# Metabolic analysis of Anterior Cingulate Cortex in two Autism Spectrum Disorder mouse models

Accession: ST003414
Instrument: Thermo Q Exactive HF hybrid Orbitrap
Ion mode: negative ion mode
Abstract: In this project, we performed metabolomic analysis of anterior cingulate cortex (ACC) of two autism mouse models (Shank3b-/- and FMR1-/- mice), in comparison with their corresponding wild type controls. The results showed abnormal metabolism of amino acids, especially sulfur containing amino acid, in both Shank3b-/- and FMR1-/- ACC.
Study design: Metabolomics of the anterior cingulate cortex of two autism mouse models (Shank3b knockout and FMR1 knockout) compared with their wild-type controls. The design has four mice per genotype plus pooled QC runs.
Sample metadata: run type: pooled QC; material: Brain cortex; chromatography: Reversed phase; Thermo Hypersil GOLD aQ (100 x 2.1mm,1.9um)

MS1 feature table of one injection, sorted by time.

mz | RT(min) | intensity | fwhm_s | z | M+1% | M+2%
770.4999 | 15.66 | 1.4e5 | 11 | 1 | 39 | -
747.3715 | 15.66 | 1.4e5 | 92 | - | - | -
776.5849 | 15.66 | 8.1e4 | 8 | - | - | -
833.5409 | 15.66 | 6.8e4 | 9 | - | - | -
956.4348 | 15.66 | 5.6e4 | 11 | - | - | -
823.2943 | 15.66 | 5.1e4 | 21 | - | - | -
779.5997 | 15.66 | 4.5e4 | 9 | - | - | -
501.2688 | 15.66 | 4.1e4 | 2 | - | - | -
641.5510 | 15.66 | 3.9e4 | 3 | - | - | -
549.3830 | 15.66 | 3.7e4 | 8 | - | - | -
828.5421 | 15.66 | 3.4e4 | 3 | - | - | -
721.5057 | 15.67 | 2.6e5 | 16 | 1 | 49 | 16
684.4252 | 15.67 | 6.7e4 | 11 | - | - | -
704.5572 | 15.67 | 5.3e4 | 10 | - | - | -
837.3135 | 15.67 | 4.2e4 | 22 | - | - | -
927.4252 | 15.67 | 3.9e4 | 4 | - | - | -
908.6044 | 15.67 | 3.4e4 | 5 | - | - | -
780.4836 | 15.67 | 3.2e4 | 8 | - | - | -
795.5034 | 15.67 | 1.7e5 | 9 | - | - | -
823.5335 | 15.67 | 4.9e4 | 11 | - | - | -
904.6216 | 15.68 | 1.5e5 | 21 | 1 | 59 | -
832.5366 | 15.68 | 1.3e5 | 12 | - | - | -
933.0021 | 15.68 | 6.6e4 | 11 | - | - | -
795.5668 | 15.68 | 6.2e4 | 16 | - | - | -
863.6158 | 15.68 | 6.1e4 | 19 | - | - | -
748.3724 | 15.68 | 5.8e4 | 38 | - | - | -
824.2949 | 15.68 | 3.6e4 | 9 | - | - | -
903.5464 | 15.68 | 3.4e4 | 8 | - | - | -
849.3271 | 15.68 | 3.4e4 | 6 | - | - | -
764.3290 | 15.69 | 2.7e5 | 60 | - | - | -
928.5723 | 15.69 | 1.3e5 | 10 | 1 | 73 | -
716.4168 | 15.69 | 9.6e4 | 11 | - | - | -
924.9725 | 15.69 | 7.9e4 | 16 | - | - | -
714.4014 | 15.69 | 5.6e4 | 10 | - | - | -
802.5772 | 15.69 | 5.0e4 | 5 | - | - | -
910.5546 | 15.70 | 2.2e5 | 27 | - | - | -
778.3447 | 15.70 | 9.7e4 | 87 | - | - | -
876.6129 | 15.70 | 4.6e4 | 5 | - | - | -
755.5715 | 15.70 | 3.4e4 | 7 | - | - | -
724.5315 | 15.71 | 2.8e5 | 14 | 1 | 49 | 17
855.5029 | 15.71 | 2.6e5 | 16 | - | - | -
903.4633 | 15.71 | 2.1e5 | 16 | 2 | 92 | -
820.5183 | 15.71 | 1.9e5 | 27 | 1 | 48 | -
703.5534 | 15.71 | 1.2e5 | 12 | - | - | -
707.3862 | 15.71 | 1.1e5 | 16 | 1 | 57 | -
543.3852 | 15.71 | 8.7e4 | 4 | - | - | -
841.5060 | 15.71 | 6.7e4 | 14 | - | - | -
868.5376 | 15.71 | 6.1e4 | 18 | - | - | -
741.3250 | 15.71 | 5.7e4 | 14 | - | - | -
568.3998 | 15.71 | 5.0e4 | 4 | - | - | -
834.6474 | 15.71 | 4.1e4 | 8 | - | - | -
754.4684 | 15.71 | 3.5e4 | 4 | - | - | -
838.5256 | 15.73 | 2.8e5 | 19 | 1 | 57 | -
937.9797 | 15.73 | 1.0e5 | 28 | 1 | 36 | -
745.3179 | 15.73 | 9.3e4 | 90 | - | - | -
811.4973 | 15.73 | 5.2e4 | 6 | - | - | -
610.3530 | 15.73 | 4.2e4 | 16 | - | - | -
773.5885 | 15.73 | 2.9e5 | 6 | 1 | 58 | -
765.3253 | 15.73 | 1.9e5 | 92 | - | - | -
850.5268 | 15.73 | 1.4e5 | 31 | 1 | 64 | -
889.5119 | 15.73 | 1.1e5 | 9 | 1 | 67 | -
923.9658 | 15.73 | 6.0e4 | 13 | - | - | -
893.5023 | 15.73 | 5.1e4 | 11 | - | - | -
648.3661 | 15.73 | 4.4e4 | 12 | - | - | -
690.5101 | 15.73 | 4.4e4 | 6 | - | - | -
770.5449 | 15.73 | 4.2e4 | 8 | - | - | -
580.2202 | 15.73 | 3.8e4 | 4 | - | - | -
746.3729 | 15.75 | 2.6e5 | 92 | - | - | -
927.4684 | 15.75 | 6.0e4 | 10 | 1 | 66 | -
903.6085 | 15.75 | 5.6e4 | 5 | - | - | -
896.5674 | 15.76 | 2.5e5 | 18 | 1 | 52 | -
826.5991 | 15.76 | 2.2e5 | 11 | 1 | 58 | -
931.4971 | 15.76 | 1.5e5 | 16 | - | - | -
871.6230 | 15.76 | 9.8e4 | 25 | - | - | -
727.4574 | 15.76 | 6.5e4 | 5 | - | - | -
920.4736 | 15.76 | 5.4e4 | 8 | - | - | -
824.5042 | 15.76 | 4.8e4 | 7 | - | - | -
672.5340 | 15.76 | 4.5e4 | 7 | - | - | -
861.5464 | 15.77 | 2.6e5 | 12 | - | - | -
796.5154 | 15.77 | 2.1e5 | 14 | - | - | -
670.5207 | 15.77 | 1.2e5 | 11 | 1 | 47 | -
945.4355 | 15.77 | 6.2e4 | 7 | 2 | 70 | -
831.5247 | 15.77 | 5.6e4 | 4 | - | - | -
765.5694 | 15.79 | 1.8e5 | 11 | - | - | -
736.5318 | 15.79 | 1.2e5 | 10 | 1 | 50 | -
666.4852 | 15.79 | 9.1e4 | 11 | - | - | -
650.5742 | 15.79 | 8.1e4 | 12 | - | - | -
864.5441 | 15.79 | 6.8e4 | 4 | 1 | 77 | -
502.2921 | 15.79 | 5.8e4 | 7 | - | - | -
943.5038 | 15.79 | 4.4e4 | 4 | - | - | -
830.5931 | 15.80 | 2.6e5 | 22 | - | - | -
749.6002 | 15.80 | 5.3e4 | 7 | - | - | -
767.4841 | 15.82 | 1.0e5 | 17 | - | - | -
729.5925 | 15.82 | 8.5e4 | 14 | - | - | -
767.4980 | 15.82 | 6.7e4 | 7 | - | - | -
726.5067 | 15.82 | 6.4e4 | 6 | - | - | -
933.5377 | 15.83 | 2.8e5 | 26 | 1 | 55 | -
783.3335 | 15.83 | 1.2e5 | 30 | - | - | -
782.4976 | 15.83 | 1.1e5 | 20 | 1 | 54 | -
590.5531 | 15.83 | 6.8e4 | 11 | - | - | -
